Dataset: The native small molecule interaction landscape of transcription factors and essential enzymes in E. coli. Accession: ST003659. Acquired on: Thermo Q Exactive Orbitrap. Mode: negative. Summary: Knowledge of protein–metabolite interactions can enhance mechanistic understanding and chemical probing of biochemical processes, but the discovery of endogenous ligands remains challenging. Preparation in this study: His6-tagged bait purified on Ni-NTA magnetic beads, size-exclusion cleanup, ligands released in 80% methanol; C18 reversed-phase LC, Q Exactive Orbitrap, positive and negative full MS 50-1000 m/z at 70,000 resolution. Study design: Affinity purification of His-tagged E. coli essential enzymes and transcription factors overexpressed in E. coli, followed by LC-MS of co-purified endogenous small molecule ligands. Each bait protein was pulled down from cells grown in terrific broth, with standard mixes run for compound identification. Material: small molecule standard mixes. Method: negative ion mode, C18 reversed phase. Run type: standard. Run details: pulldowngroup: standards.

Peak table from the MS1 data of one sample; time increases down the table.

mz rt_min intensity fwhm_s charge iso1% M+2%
585.396 6.54 4.2e4 4 - - -
441.189 6.54 4.1e4 17 - - -
355.212 6.54 3.7e4 10 - - -
423.259 6.54 3.4e4 8 - - -
309.241 6.55 1.1e5 11 - - -
515.147 6.55 1.1e5 8 - - -
517.152 6.55 9.2e4 14 - - -
591.413 6.55 9.1e4 4 - - -
627.555 6.55 8.6e4 8 - - -
676.543 6.55 8.0e4 7 - - -
421.368 6.55 7.8e4 13 - - -
409.164 6.55 7.7e4 12 - - -
657.139 6.55 7.5e4 14 - - -
451.162 6.55 7.2e4 6 - - -
579.123 6.55 6.7e4 11 - - -
431.199 6.55 6.1e4 14 - - -
505.187 6.55 6.0e4 10 - - -
443.261 6.55 5.8e4 58 - - -
266.874 6.55 5.2e4 7 - - -
659.400 6.55 5.1e4 6 - - -
374.131 6.55 4.6e4 6 - - -
467.204 6.55 4.6e4 18 - - -
477.323 6.55 4.5e4 9 - - -
169.086 6.55 4.3e4 34 - - -
408.267 6.55 3.9e4 49 - - -
327.190 6.55 3.6e4 58 - - -
419.264 6.55 3.4e4 8 - - -
401.326 6.55 3.3e4 11 - - -
505.301 6.55 3.1e4 16 - - -
661.525 6.57 1.2e5 12 1 48 -
407.292 6.57 1.1e5 50 1 32 -
481.185 6.57 9.9e4 14 - - -
511.135 6.57 9.7e4 10 - - -
377.158 6.57 8.4e4 9 - - -
355.321 6.57 7.4e4 30 - - -
523.436 6.57 7.3e4 40 - - -
561.156 6.57 6.3e4 13 - - -
491.371 6.57 6.1e4 12 - - -
799.386 6.57 5.1e4 5 - - -
409.243 6.57 4.7e4 9 - - -
419.227 6.57 4.5e4 34 - - -
159.978 6.57 3.7e4 171 - - -
243.196 6.57 3.4e4 19 - - -
675.541 6.59 1.0e5 13 - - -
207.029 6.59 3.8e4 60 - - -
371.149 6.59 3.8e4 11 - - -
449.311 6.59 3.5e4 6 - - -
186.973 6.60 8.5e4 252 - - -
453.358 6.60 6.3e4 80 - - -
295.227 6.60 5.0e4 25 - - -
343.212 6.60 4.9e4 47 - - -
455.205 6.60 4.6e4 16 - - -
499.187 6.60 4.5e4 15 - - -
595.493 6.60 4.4e4 24 - - -
365.264 6.62 7.4e4 61 - - -
208.921 6.62 6.1e4 150 - - -
491.409 6.62 5.4e4 14 - - -
393.277 6.62 5.3e4 4 - - -
481.389 6.62 4.4e4 25 - - -
365.138 6.62 4.1e4 59 - - -
479.192 6.64 6.9e4 9 - - -
450.302 6.64 5.1e4 47 - - -
515.247 6.64 4.8e4 72 - - -
435.259 6.64 4.6e4 51 - - -
493.389 6.64 4.3e4 58 - - -
341.204 6.64 3.9e4 6 - - -
519.280 6.64 3.8e4 18 - - -
473.327 6.64 3.8e4 8 - - -
503.248 6.64 3.6e4 11 - - -
411.205 6.65 1.0e5 12 - - -
367.321 6.65 1.0e5 18 - - -
385.296 6.65 1.0e5 76 - - -
494.429 6.65 7.9e4 13 - - -
485.213 6.65 7.0e4 14 - - -
497.457 6.65 4.4e4 10 - - -
391.233 6.65 3.7e4 43 - - -
461.293 6.65 3.4e4 22 - - -
417.224 6.67 7.1e4 10 - - -
458.880 6.67 4.9e4 9 - - -
471.273 6.67 4.4e4 33 - - -
224.938 6.67 4.1e4 9 - - -
442.904 6.67 3.7e4 13 3 128 -
454.273 6.69 6.2e4 66 - - -
469.389 6.69 6.1e4 42 - - -
511.399 6.69 5.8e4 31 - - -
373.294 6.69 5.3e4 43 - - -
526.868 6.69 5.0e4 16 - - -
395.228 6.69 4.6e4 9 - - -
515.282 6.69 3.4e4 8 - - -
415.322 6.71 9.8e4 20 - - -
369.337 6.71 4.9e4 19 - - -
450.882 6.71 4.3e4 14 - - -
426.366 6.71 4.0e4 7 - - -
451.255 6.71 3.8e4 8 - - -
481.246 6.71 3.1e4 9 - - -
439.415 6.72 1.1e5 14 - - -
511.436 6.72 6.4e4 46 - - -
473.273 6.72 4.5e4 15 - - -
300.901 6.72 4.4e4 23 - - -
529.265 6.72 3.9e4 28 - - -
397.223 6.72 3.9e4 55 - - -
381.113 6.72 3.6e4 16 - - -
243.087 6.72 3.1e4 5 - - -
495.442 6.74 1.0e5 17 1 38 -
565.322 6.74 3.5e4 6 - - -
416.324 6.76 1.2e5 55 - - -
491.214 6.76 7.1e4 93 - - -
374.928 6.76 4.4e4 21 - - -
276.948 6.76 3.5e4 14 - - -
309.173 6.76 3.2e4 18 - - -
491.249 6.76 3.1e4 9 - - -
355.285 6.77 1.2e5 64 - - -
567.462 6.77 6.8e4 48 - - -
433.331 6.77 5.1e4 11 - - -
469.281 6.77 4.1e4 18 - - -
377.217 6.77 4.1e4 9 - - -
423.275 6.77 3.5e4 18 - - -
335.103 6.77 3.4e4 15 - - -
439.378 6.79 1.1e5 36 1 38 -
418.324 6.79 9.5e4 56 - - -
386.316 6.79 4.9e4 37 - - -
223.028 6.79 4.2e4 7 - - -
418.910 6.79 3.4e4 15 - - -
407.229 6.79 3.1e4 11 - - -
327.190 6.79 2.9e4 7 - - -
267.123 6.79 2.8e4 7 - - -
387.310 6.81 5.3e4 43 - - -
507.441 6.82 7.4e4 23 - - -
515.320 6.82 4.1e4 18 - - -
367.247 6.82 3.3e4 10 - - -
489.233 6.82 3.1e4 7 - - -
369.282 6.82 3.0e4 11 - - -
427.378 6.84 4.2e4 5 - - -
365.137 6.84 3.8e4 14 - - -
297.206 6.84 3.5e4 9 - - -
475.218 6.84 3.4e4 11 - - -
319.139 6.84 3.2e4 14 - - -
363.166 6.84 2.7e4 8 - - -
463.308 6.86 6.8e4 63 - - -
323.295 6.86 3.0e4 5 - - -
523.472 6.87 9.7e4 24 - - -
282.935 6.87 8.7e4 25 - - -
405.285 6.87 8.1e4 49 - - -
290.964 6.87 5.6e4 114 - - -
377.181 6.87 3.6e4 5 - - -
561.290 6.87 3.5e4 6 - - -
518.870 6.87 3.5e4 7 - - -
464.897 6.89 4.7e4 18 - - -
539.270 6.89 3.7e4 8 - - -
321.112 6.89 3.1e4 9 - - -
297.170 6.89 3.0e4 9 - - -
350.923 6.91 6.8e4 23 - - -
383.353 6.91 6.0e4 55 - - -
424.927 6.91 4.9e4 11 - - -
313.129 6.91 4.1e4 46 - - -
486.898 6.91 3.6e4 6 - - -
170.943 6.91 3.3e4 9 - - -
525.452 6.91 3.1e4 7 - - -
532.885 6.93 3.3e4 15 - - -
467.446 6.94 1.1e5 12 - - -
452.418 6.94 3.8e4 6 - - -
524.476 6.94 3.4e4 10 - - -
482.304 6.96 1.2e5 35 - - -
521.456 6.96 1.0e5 20 1 43 -
296.890 6.96 5.9e4 15 - - -
448.920 6.96 3.7e4 10 - - -
479.321 6.98 7.7e4 63 - - -
393.298 6.98 3.4e4 8 - - -
537.451 6.99 9.1e4 17 - - -
357.228 6.99 5.3e4 31 - - -
255.159 6.99 4.3e4 31 - - -
385.222 6.99 4.3e4 23 - - -
291.144 6.99 4.1e4 23 - - -
179.034 6.99 3.9e4 28 - - -
441.262 7.01 1.1e5 51 - - -
331.283 7.01 1.1e5 59 - - -
497.277 7.01 8.3e4 53 - - -
565.483 7.01 7.9e4 21 - - -
577.482 7.01 4.7e4 18 - - -
468.450 7.01 4.1e4 8 - - -
225.149 7.01 3.8e4 8 - - -
523.328 7.01 3.6e4 9 - - -
383.189 7.03 1.1e5 8 - - -
463.415 7.03 9.1e4 11 - - -
561.485 7.03 7.0e4 11 - - -
471.180 7.03 7.0e4 9 - - -
521.200 7.03 6.1e4 5 - - -
466.234 7.03 5.1e4 8 - - -
565.519 7.03 4.5e4 15 - - -
725.491 7.04 1.1e5 7 - - -
397.368 7.04 1.0e5 21 - - -
413.344 7.04 9.1e4 42 - - -
617.183 7.04 8.9e4 12 - - -
415.249 7.04 8.7e4 11 - - -
200.096 7.04 8.0e4 10 - - -
329.270 7.04 7.5e4 15 - - -
539.503 7.04 6.8e4 9 - - -
467.167 7.04 6.6e4 10 - - -
370.303 7.04 6.1e4 22 - - -
793.477 7.04 5.4e4 4 - - -
467.229 7.04 5.4e4 7 - - -
533.456 7.04 5.2e4 14 - - -
469.220 7.04 5.1e4 9 - - -
539.268 7.04 5.1e4 13 - - -
567.300 7.04 5.0e4 27 - - -
430.215 7.04 4.5e4 7 - - -
313.201 7.04 4.1e4 13 - - -
613.171 7.06 1.2e5 11 - - -
391.243 7.06 1.1e5 11 - - -
527.217 7.06 9.7e4 14 - - -
433.316 7.06 9.0e4 56 - - -
467.312 7.06 8.8e4 19 - - -
459.188 7.06 8.4e4 16 - - -
691.188 7.06 8.1e4 15 - - -
379.251 7.06 7.9e4 13 - - -
449.311 7.06 5.9e4 38 - - -
547.180 7.06 5.6e4 7 - - -
517.189 7.06 4.7e4 11 - - -
535.435 7.06 4.7e4 12 - - -
399.180 7.06 4.7e4 6 - - -
303.144 7.06 4.5e4 8 - - -
437.274 7.06 4.4e4 7 - - -
593.477 7.06 3.6e4 20 - - -
459.231 7.08 1.2e5 14 - - -
533.417 7.08 7.7e4 12 - - -
330.291 7.08 6.9e4 51 - - -
449.202 7.08 6.6e4 29 - - -
533.258 7.08 6.2e4 136 - - -
553.446 7.08 5.7e4 18 - - -
455.203 7.08 5.2e4 8 - - -
343.248 7.08 4.0e4 6 - - -
471.222 7.08 3.5e4 7 - - -
505.331 7.09 1.1e5 5 - - -
489.233 7.09 6.1e4 164 - - -
477.323 7.09 5.9e4 51 - - -
547.272 7.09 5.2e4 19 - - -
369.979 7.09 4.9e4 31 - - -
365.137 7.09 4.5e4 9 - - -
222.936 7.09 3.4e4 8 - - -
467.409 7.11 1.1e5 15 1 37 -
543.283 7.11 7.7e4 54 - - -
553.483 7.11 7.4e4 21 - - -
577.247 7.11 5.9e4 72 - - -
547.311 7.11 5.5e4 43 - - -
503.248 7.11 5.1e4 9 - - -
515.320 7.11 4.9e4 27 - - -
431.191 7.11 4.5e4 12 - - -
345.191 7.11 4.4e4 5 - - -
339.144 7.11 4.3e4 8 - - -
475.290 7.11 3.7e4 8 - - -
557.298 7.13 8.5e4 41 - - -
563.232 7.13 6.9e4 83 - - -
374.189 7.13 5.2e4 101 - - -
266.151 7.13 4.6e4 137 - - -
385.259 7.13 4.0e4 10 - - -
511.293 7.14 1.2e5 44 - - -
407.280 7.14 8.0e4 90 - - -
453.287 7.14 7.8e4 38 - - -
299.223 7.14 4.8e4 32 - - -
467.204 7.14 4.3e4 11 - - -
517.263 7.14 4.3e4 22 - - -
437.363 7.16 5.3e4 36 - - -
637.540 7.16 5.0e4 17 - - -
243.087 7.16 4.4e4 12 - - -
595.169 7.16 4.1e4 18 - - -
464.897 7.16 3.4e4 5 - - -
515.248 7.16 3.3e4 7 - - -
283.133 7.18 8.1e4 7 - - -
537.488 7.19 8.5e4 22 - - -
549.488 7.19 8.1e4 14 - - -
609.509 7.21 7.0e4 34 - - -
535.311 7.21 3.8e4 8 - - -
358.951 7.23 6.0e4 73 - - -
533.295 7.23 3.9e4 13 - - -
267.233 7.24 3.6e4 6 - - -
565.519 7.26 8.7e4 16 - - -
525.309 7.26 7.4e4 46 - - -
594.517 7.26 6.7e4 19 - - -
516.906 7.26 4.1e4 13 - - -
280.920 7.26 4.0e4 4 - - -
481.425 7.28 1.2e5 38 - - -
226.985 7.28 3.5e4 25 - - -
229.180 7.28 3.3e4 9 - - -
427.173 7.29 4.1e4 7 - - -
439.118 7.29 3.9e4 16 - - -
469.425 7.29 3.9e4 6 - - -
151.039 7.29 3.7e4 10 - - -
509.493 7.31 9.1e4 13 - - -
411.384 7.31 5.7e4 19 - - -
439.161 7.31 4.5e4 41 - - -
354.345 7.31 4.2e4 11 - - -
353.160 7.31 4.1e4 14 - - -
339.144 7.31 4.1e4 18 - - -
303.180 7.31 4.0e4 12 - - -
505.301 7.31 3.9e4 5 - - -
367.248 7.31 3.8e4 17 - - -
545.296 7.31 3.8e4 6 - - -
539.270 7.33 5.1e4 8 - - -
363.166 7.35 3.7e4 11 - - -
579.498 7.36 5.9e4 33 - - -
417.177 7.36 4.4e4 14 - - -
215.128 7.36 4.0e4 23 - - -
167.070 7.36 3.7e4 14 - - -
412.351 7.38 3.7e4 10 - - -
563.504 7.40 8.7e4 29 - - -
539.325 7.40 7.4e4 44 - - -
605.551 7.40 5.0e4 19 - - -
369.264 7.40 4.2e4 6 - - -
679.587 7.40 3.3e4 6 - - -
493.462 7.41 9.9e4 18 - - -
505.462 7.41 6.1e4 14 - - -
575.465 7.41 4.4e4 6 - - -
517.300 7.41 4.3e4 6 - - -
443.264 7.41 4.1e4 4 - - -
537.290 7.41 3.9e4 26 - - -
607.530 7.43 4.7e4 23 - - -
493.336 7.43 4.3e4 13 - - -
325.274 7.43 4.2e4 27 - - -
341.305 7.45 3.8e4 6 - - -
329.124 7.45 3.7e4 12 - - -
547.273 7.45 3.6e4 6 - - -
240.048 7.45 3.0e4 6 - - -
595.530 7.47 4.9e4 18 - - -
383.243 7.47 4.1e4 27 - - -
393.213 7.47 4.0e4 8 - - -
223.028 7.48 4.4e4 18 - - -
425.400 7.48 4.3e4 31 - - -
523.509 7.50 8.3e4 17 - - -
379.282 7.50 7.3e4 13 - - -
197.081 7.50 3.8e4 16 - - -
472.857 7.50 3.5e4 7 - - -
595.170 7.52 3.6e4 7 - - -
651.556 7.53 5.3e4 37 - - -
579.301 7.53 3.6e4 6 - - -
579.535 7.55 6.7e4 30 - - -
337.311 7.57 1.1e5 14 - - -
635.561 7.57 1.1e5 25 1 46 -
375.238 7.57 4.1e4 33 - - -
229.180 7.57 3.9e4 7 - - -
301.202 7.57 3.8e4 7 - - -
431.190 7.57 3.7e4 8 - - -
509.457 7.58 6.9e4 20 - - -
318.163 7.58 3.8e4 9 - - -
325.128 7.60 3.5e4 11 - - -
451.451 7.60 3.3e4 9 - - -
591.535 7.62 4.7e4 12 - - -
499.288 7.62 3.6e4 4 - - -
627.559 7.63 9.9e4 19 1 43 -
607.567 7.63 6.4e4 26 - - -
253.144 7.63 4.0e4 22 - - -
397.186 7.63 4.0e4 10 - - -
549.327 7.65 4.8e4 93 - - -
167.034 7.65 3.2e4 6 - - -
835.524 7.67 7.8e4 4 - - -
287.186 7.67 4.5e4 36 - - -
363.202 7.67 4.4e4 24 - - -
303.181 7.67 4.0e4 13 - - -
799.547 7.69 1.2e5 5 - - -
439.415 7.69 5.9e4 33 - - -
223.028 7.69 4.5e4 7 - - -
231.123 7.69 3.9e4 17 - - -
369.264 7.69 3.8e4 17 - - -
505.301 7.69 3.5e4 14 - - -
411.347 7.70 1.2e5 79 - - -
452.093 7.70 7.6e4 7 - - -
339.144 7.70 4.0e4 15 - - -
431.265 7.70 4.0e4 12 - - -
380.933 7.72 3.6e4 10 - - -
623.561 7.74 9.1e4 24 - - -
595.170 7.74 3.7e4 12 - - -
353.197 7.74 3.7e4 8 - - -
325.274 7.74 3.7e4 10 - - -
297.206 7.75 3.9e4 27 - - -
207.029 7.75 3.3e4 5 - - -
551.537 7.77 6.2e4 21 - - -
299.222 7.77 4.0e4 13 - - -
345.228 7.77 3.8e4 13 - - -
250.929 7.77 3.8e4 10 - - -
383.353 7.77 3.6e4 14 - - -
535.509 7.79 7.4e4 27 - - -
537.488 7.79 4.4e4 27 - - -
624.564 7.79 3.7e4 7 - - -
153.091 7.79 3.7e4 8 - - -
538.902 7.79 3.6e4 15 - - -
432.864 7.79 3.5e4 10 - - -
364.877 7.81 4.5e4 30 - - -
451.379 7.81 4.0e4 14 - - -
523.330 7.82 1.0e5 7 - - -
801.563 7.82 7.4e4 4 - - -
250.063 7.82 5.0e4 58 - - -
369.155 7.82 3.8e4 29 - - -
605.551 7.84 5.6e4 20 - - -
553.285 7.86 3.8e4 9 - - -
704.298 7.87 9.2e4 5 - - -
495.442 7.87 3.6e4 9 - - -
619.566 7.89 8.3e4 21 - - -
565.556 7.89 5.3e4 19 - - -
404.200 7.89 4.2e4 13 - - -
854.592 7.89 3.8e4 20 - - -
459.194 7.91 5.1e4 60 - - -
